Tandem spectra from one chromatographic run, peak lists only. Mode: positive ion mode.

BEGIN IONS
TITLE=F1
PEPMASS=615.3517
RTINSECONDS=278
89.0592 328
133.0845 572
144.0755 225
166.0887 117
177.1106 356
221.1366 91
321.1556 77
325.1488 84
365.1436 999
366.1476 226
490.2270 215
491.2275 70
612.3220 138
613.2924 700
END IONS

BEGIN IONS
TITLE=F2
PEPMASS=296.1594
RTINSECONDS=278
96.0795 131
110.0590 350
124.0746 999
125.0814 386
136.0753 205
164.0692 406
211.1199 311
212.1277 128
225.1369 186
269.1279 113
270.1328 150
283.1413 205
285.1570 550
286.1603 119
END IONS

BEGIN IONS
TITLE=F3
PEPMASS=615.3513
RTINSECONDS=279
89.0594 86
133.0849 145
166.0879 42
177.1096 103
202.0832 51
313.1477 102
321.1542 98
325.1481 78
365.1443 999
366.1476 247
367.1537 55
490.2267 201
491.2277 61
613.2928 638
END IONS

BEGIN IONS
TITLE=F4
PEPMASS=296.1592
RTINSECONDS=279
96.0796 161
110.0593 465
124.0745 999
125.0816 404
136.0746 312
164.0694 396
211.1214 418
212.1262 134
225.1366 249
269.1260 140
270.1324 137
271.1417 137
283.1415 183
285.1563 530
END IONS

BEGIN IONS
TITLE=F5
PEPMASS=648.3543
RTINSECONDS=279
89.0591 20
133.0847 39
144.0750 18
166.0881 13
177.1100 18
188.1024 9
221.1378 8
645.3455 31
645.8506 19
646.3465 13
648.3549 999
END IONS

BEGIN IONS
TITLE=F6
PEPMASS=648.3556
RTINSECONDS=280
89.0590 28
102.0669 8
123.0401 7
124.0800 11
131.0692 8
133.0850 66
144.0750 23
155.0983 8
166.0875 18
177.1106 33
645.3450 28
645.8459 16
646.3458 7
648.3558 999
END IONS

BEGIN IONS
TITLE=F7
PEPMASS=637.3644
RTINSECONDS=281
89.0587 518
102.0665 90
133.0847 999
144.0763 264
166.0890 258
177.1102 525
209.0765 102
221.1360 147
387.1275 168
615.2756 97
633.8337 98
634.3314 181
635.2766 114
635.3329 106
END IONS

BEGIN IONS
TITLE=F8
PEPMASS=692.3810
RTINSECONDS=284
89.0593 29
133.0845 43
144.0748 19
166.0880 12
177.1105 32
188.1024 11
197.0747 7
209.0763 10
221.1370 6
689.3717 17
689.8722 19
690.3735 13
692.3809 999
END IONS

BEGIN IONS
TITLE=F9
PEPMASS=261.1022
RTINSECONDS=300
93.0660 57
95.0817 73
107.0811 103
109.0617 72
115.0039 55
121.0970 95
123.0782 69
137.0979 61
139.0032 150
157.0133 71
157.0385 58
169.0823 115
259.1139 86
261.1042 999
END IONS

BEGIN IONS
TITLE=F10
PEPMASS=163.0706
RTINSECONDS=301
77.0372 452
95.0460 137
105.0313 999
106.0338 120
157.0110 27
END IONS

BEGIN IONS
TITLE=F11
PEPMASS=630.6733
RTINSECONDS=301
87.0397 132
89.0557 584
102.0629 226
124.0747 240
133.0797 999
144.0705 260
146.0876 123
166.0813 229
177.1042 540
188.0933 99
221.1285 137
329.1328 240
628.6503 117
628.9821 114
END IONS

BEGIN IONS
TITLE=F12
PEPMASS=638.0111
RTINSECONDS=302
73.0256 109
80.0513 121
87.0407 137
89.0558 640
102.0630 314
124.0747 279
133.0796 999
144.0704 102
146.0865 118
155.0916 107
177.1042 373
221.1279 75
635.3118 72
635.6512 74
END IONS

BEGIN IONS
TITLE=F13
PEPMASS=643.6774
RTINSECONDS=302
73.0253 100
87.0404 75
89.0558 644
102.0630 191
124.0752 223
131.0648 97
133.0796 999
144.0700 366
146.0862 147
155.0905 82
166.0820 273
177.1034 522
188.0936 129
221.1278 182
END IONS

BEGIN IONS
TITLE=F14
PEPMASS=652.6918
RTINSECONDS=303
73.0253 109
80.0508 109
87.0403 122
89.0554 681
102.0623 332
124.0743 248
133.0791 999
144.0697 120
146.0860 143
155.0908 79
166.0828 72
177.1029 389
221.1264 94
650.3204 92
END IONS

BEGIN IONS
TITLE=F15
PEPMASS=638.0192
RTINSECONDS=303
73.0253 184
80.0518 96
87.0399 171
89.0555 548
102.0628 286
124.0737 356
133.0793 999
134.0827 111
144.0689 121
146.0857 145
155.0912 132
177.1026 459
261.0964 131
301.1405 100
END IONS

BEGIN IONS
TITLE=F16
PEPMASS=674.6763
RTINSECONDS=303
89.0556 128
102.0621 42
124.0746 67
133.0790 327
144.0699 121
146.0870 39
166.0815 115
177.1027 175
188.0938 70
210.1046 35
221.1268 63
672.6705 93
673.0051 90
674.6755 999
END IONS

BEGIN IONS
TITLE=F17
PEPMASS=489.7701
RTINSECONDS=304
73.0259 383
80.0505 278
87.0397 234
89.0557 942
102.0624 545
123.0359 128
124.0738 258
133.0794 999
137.0503 137
146.0870 103
177.1028 526
197.0676 119
209.0664 229
261.0964 539
END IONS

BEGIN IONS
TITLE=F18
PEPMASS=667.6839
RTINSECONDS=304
73.0251 94
80.0509 119
87.0397 110
89.0555 608
102.0625 259
124.0746 270
133.0791 999
144.0693 134
146.0860 119
155.0913 103
166.0806 115
177.1029 407
221.1259 104
665.3295 97
END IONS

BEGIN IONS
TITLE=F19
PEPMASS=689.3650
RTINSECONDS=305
89.0564 291
102.0646 119
124.0765 125
133.0812 573
144.0720 179
146.0888 73
166.0838 141
177.1056 388
188.0964 69
210.1088 51
221.1292 90
687.3511 127
687.6908 102
689.3610 999
END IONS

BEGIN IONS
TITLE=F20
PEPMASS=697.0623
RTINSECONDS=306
73.0264 108
80.0520 129
87.0416 121
89.0570 604
102.0645 276
124.0762 257
131.0653 93
133.0809 999
144.0713 135
146.0880 143
155.0939 135
166.0849 126
177.1059 448
221.1306 109
END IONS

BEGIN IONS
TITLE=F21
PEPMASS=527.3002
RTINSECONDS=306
73.0260 228
80.0520 136
87.0422 142
89.0568 892
102.0647 325
124.0763 271
133.0811 999
144.0724 204
146.0885 123
166.0845 178
177.1055 516
393.1946 92
437.2184 107
481.2446 137
END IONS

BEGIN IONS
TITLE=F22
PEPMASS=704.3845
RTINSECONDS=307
89.0568 503
102.0643 139
124.0766 245
133.0808 999
144.0715 268
146.0865 94
166.0844 277
177.1057 491
188.0968 136
221.1294 151
393.1985 83
701.3617 95
702.0312 87
702.3672 137
END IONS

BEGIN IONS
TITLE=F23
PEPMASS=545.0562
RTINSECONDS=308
73.0261 249
80.0519 187
87.0413 129
89.0566 846
90.0611 52
102.0638 387
124.0763 305
133.0808 999
134.0844 73
144.0716 125
146.0881 143
155.0925 102
177.1054 389
221.1295 61
END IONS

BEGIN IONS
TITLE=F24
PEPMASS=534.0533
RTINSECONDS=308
73.0265 313
80.0519 207
87.0414 168
89.0566 715
90.0598 82
102.0644 262
124.0756 319
133.0807 999
144.0735 99
146.0879 104
166.0819 95
177.1049 398
261.1018 74
525.2663 78
END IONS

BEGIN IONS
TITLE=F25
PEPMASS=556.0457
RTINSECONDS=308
73.0259 213
80.0517 125
87.0413 164
89.0566 723
102.0640 302
124.0758 378
133.0808 999
134.0851 69
144.0714 132
146.0880 141
155.0928 81
166.0835 111
177.1053 467
221.1299 93
END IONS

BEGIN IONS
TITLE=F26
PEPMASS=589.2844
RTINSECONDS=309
89.0574 78
133.0817 98
333.1728 75
346.1802 142
348.1956 264
392.1849 140
405.1936 81
406.1999 216
421.2229 236
447.2010 82
464.2036 999
465.2094 836
466.2147 320
587.5543 80
END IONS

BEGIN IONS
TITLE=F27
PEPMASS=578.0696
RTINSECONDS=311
73.0250 219
80.0508 206
87.0401 150
89.0555 797
102.0624 417
124.0744 329
131.0637 66
133.0790 999
134.0833 58
144.0698 101
146.0863 141
155.0911 78
177.1030 405
221.1261 78
END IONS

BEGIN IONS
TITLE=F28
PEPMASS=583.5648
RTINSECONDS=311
73.0250 164
80.0507 146
87.0400 165
89.0553 698
102.0623 344
124.0743 291
133.0789 999
144.0695 224
146.0860 189
155.0910 81
166.0810 126
177.1028 474
188.0928 99
221.1270 141
END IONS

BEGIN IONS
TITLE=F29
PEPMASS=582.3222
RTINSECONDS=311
73.0254 182
80.0505 184
87.0400 114
89.0553 729
102.0624 318
124.0741 349
133.0791 999
144.0692 210
146.0856 151
166.0809 128
177.1028 547
221.1266 131
525.2601 93
569.2863 79
END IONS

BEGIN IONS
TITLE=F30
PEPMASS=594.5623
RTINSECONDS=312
73.0251 146
80.0508 107
87.0398 114
89.0554 725
102.0624 287
124.0742 299
133.0790 999
144.0694 248
146.0859 140
166.0814 165
177.1029 513
188.0925 92
221.1265 126
437.2130 79
END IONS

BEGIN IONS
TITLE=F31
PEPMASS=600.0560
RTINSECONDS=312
73.0252 142
80.0508 126
87.0399 130
89.0554 649
102.0625 298
124.0741 320
133.0789 999
144.0693 136
146.0859 150
155.0910 92
166.0813 95
177.1029 454
221.1266 88
600.0532 157
END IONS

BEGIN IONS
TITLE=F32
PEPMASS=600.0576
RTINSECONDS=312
73.0223 216
80.0477 179
87.0364 177
89.0519 833
102.0585 355
124.0693 334
131.0578 66
133.0739 999
134.0772 70
144.0643 89
146.0803 146
155.0848 94
177.0959 403
221.1180 78
END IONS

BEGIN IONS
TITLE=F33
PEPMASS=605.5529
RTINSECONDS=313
73.0222 150
80.0475 124
87.0365 108
89.0519 643
102.0583 295
124.0692 292
133.0739 999
144.0639 203
146.0804 168
155.0845 69
166.0732 282
177.0960 484
188.0862 80
221.1177 139
END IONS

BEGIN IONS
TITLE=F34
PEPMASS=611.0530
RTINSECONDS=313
73.0224 155
80.0475 141
87.0365 136
89.0518 660
102.0584 315
124.0693 309
133.0738 999
134.0770 69
144.0637 89
146.0805 145
155.0847 90
166.0739 79
177.0960 401
221.1177 76
END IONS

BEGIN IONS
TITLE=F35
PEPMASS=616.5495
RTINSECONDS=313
73.0224 139
80.0476 140
87.0364 125
89.0518 704
102.0584 316
124.0693 307
133.0738 999
144.0635 220
146.0806 175
155.0845 75
166.0749 152
168.0910 79
177.0959 501
221.1176 124
END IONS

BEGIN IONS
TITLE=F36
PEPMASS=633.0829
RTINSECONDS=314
73.0243 130
80.0498 126
87.0389 123
89.0544 615
102.0613 303
124.0727 326
131.0618 70
133.0775 999
144.0677 110
146.0844 167
155.0894 116
166.0794 86
177.1008 450
221.1243 89
END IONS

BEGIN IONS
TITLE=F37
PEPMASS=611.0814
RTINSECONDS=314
73.0245 207
80.0498 184
87.0387 158
89.0544 786
102.0611 406
124.0727 373
133.0775 999
134.0806 73
146.0843 172
155.0885 93
166.0766 147
177.1005 425
180.0913 87
221.1243 92
END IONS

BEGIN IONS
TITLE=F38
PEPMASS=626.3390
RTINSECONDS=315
73.0240 113
80.0499 103
87.0387 117
89.0544 670
102.0612 317
124.0728 303
133.0776 999
144.0678 212
146.0843 131
155.0888 88
166.0793 141
177.1010 466
221.1239 112
622.9926 124
END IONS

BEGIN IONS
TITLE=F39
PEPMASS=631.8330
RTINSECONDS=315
73.0243 164
80.0499 159
87.0388 140
89.0543 697
102.0614 366
124.0728 368
131.0621 57
133.0775 999
134.0812 63
144.0677 69
146.0844 168
155.0892 102
177.1007 386
221.1243 72
END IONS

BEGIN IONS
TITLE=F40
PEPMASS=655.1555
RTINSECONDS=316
73.0308 135
80.0569 120
87.0466 120
89.0623 614
102.0703 283
124.0839 313
133.0892 999
134.0927 66
144.0805 129
146.0973 156
155.1027 103
166.0940 103
177.1165 467
221.1436 105
END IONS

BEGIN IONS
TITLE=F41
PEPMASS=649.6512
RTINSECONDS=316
73.0308 127
80.0568 114
87.0465 124
89.0622 659
102.0703 279
124.0837 317
133.0894 999
144.0805 197
146.0974 169
166.0939 159
168.1110 76
177.1164 488
188.1080 92
221.1440 121
END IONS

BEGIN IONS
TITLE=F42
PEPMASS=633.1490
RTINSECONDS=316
73.0306 139
80.0571 161
87.0465 157
89.0622 663
102.0703 346
117.0943 62
124.0838 369
131.0737 71
133.0891 999
134.0927 69
146.0975 172
155.1028 98
177.1167 400
221.1431 66
END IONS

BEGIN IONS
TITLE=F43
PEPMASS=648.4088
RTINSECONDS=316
73.0308 141
80.0568 155
87.0469 134
89.0624 704
102.0704 338
124.0836 353
133.0893 999
144.0805 193
146.0974 217
155.1028 79
166.0941 142
177.1167 483
188.1077 80
221.1433 121
END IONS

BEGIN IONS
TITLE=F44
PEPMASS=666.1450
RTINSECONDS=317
73.0309 124
80.0571 113
87.0465 120
89.0623 578
102.0704 312
124.0839 334
133.0893 999
144.0806 83
146.0975 180
155.1029 118
166.0943 70
177.1166 456
221.1438 94
666.1396 79
END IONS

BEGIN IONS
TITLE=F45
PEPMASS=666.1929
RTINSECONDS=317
73.0334 171
80.0596 148
87.0495 157
89.0654 720
102.0738 395
117.0980 62
124.0881 359
131.0780 65
133.0939 999
134.0973 61
146.1024 174
155.1082 116
177.1227 410
221.1512 75
END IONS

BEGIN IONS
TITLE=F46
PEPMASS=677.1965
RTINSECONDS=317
73.0333 126
80.0597 115
87.0497 135
89.0654 596
102.0738 324
124.0880 348
131.0778 65
133.0939 999
134.0972 72
144.0856 79
146.1024 177
155.1081 117
177.1227 453
221.1514 90
END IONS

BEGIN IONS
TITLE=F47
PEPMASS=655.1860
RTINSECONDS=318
73.0332 166
80.0595 161
87.0498 159
89.0654 678
102.0739 361
117.0979 59
124.0881 370
131.0777 63
133.0940 999
144.0855 57
146.1024 176
155.1083 113
177.1224 373
221.1512 94
END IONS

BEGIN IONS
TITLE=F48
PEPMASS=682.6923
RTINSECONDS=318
73.0331 125
80.0598 119
87.0497 136
89.0654 659
102.0739 319
124.0882 335
133.0939 999
144.0855 179
146.1026 176
155.1082 94
166.1002 118
168.1170 69
177.1228 453
221.1517 104
END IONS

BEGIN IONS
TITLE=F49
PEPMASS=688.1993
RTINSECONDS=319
73.0324 132
80.0587 122
87.0485 151
89.0641 620
102.0725 356
117.0963 54
124.0865 345
131.0760 54
133.0921 999
134.0954 63
146.1005 183
155.1061 129
177.1202 399
221.1484 77
END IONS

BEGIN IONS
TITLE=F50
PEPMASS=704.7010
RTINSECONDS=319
73.0324 111
80.0585 105
87.0486 123
89.0642 603
102.0725 275
124.0865 305
133.0921 999
144.0836 157
146.1005 188
155.1065 99
166.0977 120
168.1148 77
177.1204 485
221.1489 118
END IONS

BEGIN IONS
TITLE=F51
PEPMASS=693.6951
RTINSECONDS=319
73.0323 122
80.0586 119
87.0485 137
89.0642 641
102.0724 330
124.0865 343
131.0759 71
133.0923 999
144.0836 128
146.1007 166
155.1062 85
166.0979 93
177.1204 437
221.1485 95
END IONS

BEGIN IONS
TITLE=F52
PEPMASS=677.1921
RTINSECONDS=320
73.0322 105
80.0587 139
87.0484 157
89.0642 662
102.0725 367
117.0969 62
124.0863 357
131.0761 82
133.0922 999
146.1005 190
155.1059 141
175.1036 53
177.1205 416
221.1497 75
END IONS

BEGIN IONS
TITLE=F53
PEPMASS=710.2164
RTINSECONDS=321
73.0326 122
80.0590 132
87.0489 141
89.0645 583
102.0730 350
117.0972 64
124.0871 368
131.0769 69
133.0926 999
134.0964 64
146.1011 194
155.1069 135
177.1209 417
221.1492 82
END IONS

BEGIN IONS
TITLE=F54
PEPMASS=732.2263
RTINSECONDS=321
73.0326 108
80.0590 106
87.0489 139
89.0645 565
102.0729 308
124.0870 365
131.0769 72
133.0926 999
134.0962 66
146.1012 204
155.1068 141
168.1155 68
177.1211 450
221.1495 92
END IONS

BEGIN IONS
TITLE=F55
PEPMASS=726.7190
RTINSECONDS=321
73.0326 122
80.0592 130
87.0488 146
89.0646 646
102.0729 320
124.0870 354
131.0768 75
133.0927 999
144.0842 108
146.1012 191
155.1071 109
166.0983 74
177.1212 429
221.1499 94
END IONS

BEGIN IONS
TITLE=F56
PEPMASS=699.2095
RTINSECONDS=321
73.0326 125
80.0589 141
87.0489 137
89.0644 617
102.0729 343
117.0973 70
124.0869 394
133.0927 999
134.0961 68
146.1012 177
155.1063 134
175.1050 62
177.1211 391
221.1500 81
END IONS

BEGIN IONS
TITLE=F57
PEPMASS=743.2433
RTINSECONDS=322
73.0331 128
80.0596 128
87.0494 148
89.0652 617
102.0738 335
117.0978 71
124.0879 365
131.0778 74
133.0937 999
146.1023 193
155.1078 133
168.1168 68
177.1224 430
221.1513 86
END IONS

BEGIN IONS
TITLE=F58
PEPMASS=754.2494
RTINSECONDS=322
73.0332 100
80.0596 107
87.0495 130
89.0652 556
102.0737 300
117.0979 66
124.0878 358
131.0779 77
133.0936 999
146.1022 195
155.1081 141
168.1165 65
177.1224 429
221.1513 88
END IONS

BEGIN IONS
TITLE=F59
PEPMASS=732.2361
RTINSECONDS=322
73.0332 103
80.0596 126
87.0493 155
89.0652 582
102.0737 333
124.0877 392
131.0780 71
133.0936 999
134.0972 62
146.1022 209
155.1076 133
168.1164 72
177.1223 407
221.1513 75
END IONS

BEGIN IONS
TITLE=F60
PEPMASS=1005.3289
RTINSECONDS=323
87.0496 121
89.0652 438
102.0735 167
117.0979 84
124.0880 223
131.0776 93
133.0937 999
146.1024 173
155.1077 129
168.1164 79
175.1063 96
177.1222 524
199.1366 74
221.1509 155
END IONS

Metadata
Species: Homo sapiens
Mass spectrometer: maXis
Material: feces (swab extract)
Extract: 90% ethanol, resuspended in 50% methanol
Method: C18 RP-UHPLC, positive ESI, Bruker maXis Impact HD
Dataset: feeding study
MassIVE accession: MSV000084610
